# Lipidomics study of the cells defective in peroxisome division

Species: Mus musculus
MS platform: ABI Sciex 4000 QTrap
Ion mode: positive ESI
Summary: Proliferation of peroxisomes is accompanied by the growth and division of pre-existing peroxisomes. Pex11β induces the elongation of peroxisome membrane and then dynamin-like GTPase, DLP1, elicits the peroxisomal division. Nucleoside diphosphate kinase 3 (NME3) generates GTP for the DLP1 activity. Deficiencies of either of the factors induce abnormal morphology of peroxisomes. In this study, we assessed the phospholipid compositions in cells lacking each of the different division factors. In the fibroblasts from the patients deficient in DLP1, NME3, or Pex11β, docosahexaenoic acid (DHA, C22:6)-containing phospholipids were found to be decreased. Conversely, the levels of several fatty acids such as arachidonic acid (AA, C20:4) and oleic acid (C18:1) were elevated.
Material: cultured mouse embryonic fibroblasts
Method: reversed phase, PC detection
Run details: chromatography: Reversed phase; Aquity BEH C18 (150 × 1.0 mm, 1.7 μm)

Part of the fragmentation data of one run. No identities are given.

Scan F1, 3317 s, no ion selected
mass/charge	Relative (%)
746.66	24
747.00	24
748.89	29
772.56	29
772.97	62
773.40	29
774.29	29
774.65	90
774.96	100
775.21	62
775.51	33
775.70	38
775.90	57
776.24	48
776.80	33
799.93	33
800.30	33
800.47	29
800.74	43
800.90	62
801.20	38
842.40	29

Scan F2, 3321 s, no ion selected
mass/charge	Relative (%)
746.50	24
748.70	52
748.95	28
749.24	28
772.79	28
773.02	24
774.29	48
774.52	79
774.86	100
775.08	97
775.28	52
775.50	45
775.79	86
776.01	48
776.87	31
799.60	34
799.93	28
800.14	24
800.75	45
800.93	45
801.21	31
801.86	24

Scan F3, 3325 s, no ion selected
mass/charge	Relative (%)
748.03	18
748.34	25
748.62	43
748.96	45
749.23	35
749.48	22
749.67	25
750.18	18
774.24	30
774.51	73
774.81	95
775.05	100
775.45	62
775.63	48
775.93	62
776.29	20
799.62	18
799.89	18
800.42	32
800.90	32
801.36	20
802.86	18

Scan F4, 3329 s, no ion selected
mass/charge	Relative (%)
748.41	21
748.71	55
748.89	67
749.10	39
749.30	30
749.48	30
749.83	24
750.15	12
772.89	11
773.89	15
774.12	15
774.49	59
774.85	100
775.43	42
775.76	38
776.05	33
776.62	14
776.97	12
799.90	12
800.47	15
800.71	14
800.86	23

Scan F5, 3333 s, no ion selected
mass/charge	Relative (%)
747.92	13
748.41	45
748.60	55
748.86	62
749.12	70
749.49	32
749.74	34
750.00	28
750.19	24
774.08	21
774.47	55
774.72	85
774.90	100
775.13	85
775.46	55
775.97	37
776.50	13
776.70	20
777.10	15
800.53	17
800.79	17
801.04	18

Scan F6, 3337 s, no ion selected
mass/charge	Relative (%)
748.22	29
748.74	94
749.16	82
749.54	40
749.85	47
750.17	31
750.68	19
751.04	10
773.74	12
774.04	15
774.25	28
774.82	100
775.30	57
775.61	39
775.97	49
776.48	12
776.73	15
776.97	17
799.79	12
800.64	12
801.01	15
801.46	11

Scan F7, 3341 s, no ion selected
mass/charge	Relative (%)
748.13	35
748.41	64
748.66	90
749.01	94
749.50	48
749.75	51
750.10	26
750.29	22
750.73	16
750.89	9
751.07	12
774.04	15
774.25	31
774.37	50
774.66	95
775.05	100
775.49	40
775.93	43
776.75	14
800.20	12
800.79	19
801.01	11

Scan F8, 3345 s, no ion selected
mass/charge	Relative (%)
747.85	10
748.11	22
748.57	95
748.81	100
748.99	96
749.26	85
749.58	44
749.87	49
750.04	57
750.41	20
750.80	11
773.84	11
774.01	15
774.47	78
774.95	94
775.62	41
775.95	47
776.50	14
776.70	14
776.98	10
800.68	12
801.21	11

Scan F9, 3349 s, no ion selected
mass/charge	Relative (%)
734.50	5
748.63	92
749.00	97
749.40	52
749.80	55
750.18	40
750.84	13
751.09	9
773.85	10
773.95	11
774.81	100
775.49	37
775.89	44
776.19	25
776.75	12
777.74	5
799.80	6
800.49	11
800.95	17
801.31	11
801.46	9
801.80	8

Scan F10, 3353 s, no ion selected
mass/charge	Relative (%)
748.02	16
748.63	100
749.02	98
749.64	42
750.08	37
750.68	10
751.09	9
773.95	8
774.21	21
774.77	91
775.09	72
775.51	37
775.88	38
776.30	14
776.55	12
776.80	16
777.12	7
800.03	8
800.43	8
800.69	12
800.91	20
801.84	7

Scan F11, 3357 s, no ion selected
mass/charge	Relative (%)
747.94	10
748.87	100
749.66	37
749.90	54
750.19	25
750.54	14
750.71	9
750.80	10
774.03	15
774.46	49
774.92	79
775.86	44
776.62	12
777.11	11
799.74	7
799.95	9
800.17	7
800.57	11
800.76	14
801.03	19
801.29	12
801.88	11

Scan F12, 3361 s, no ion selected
mass/charge	Relative (%)
747.99	18
748.28	98
748.60	80
748.90	82
749.09	60
749.46	33
749.67	44
750.20	24
750.61	16
750.84	15
774.00	22
774.41	51
774.67	91
774.90	100
775.17	76
775.61	49
775.89	53
776.19	38
776.46	20
800.81	24
801.11	18
801.26	22
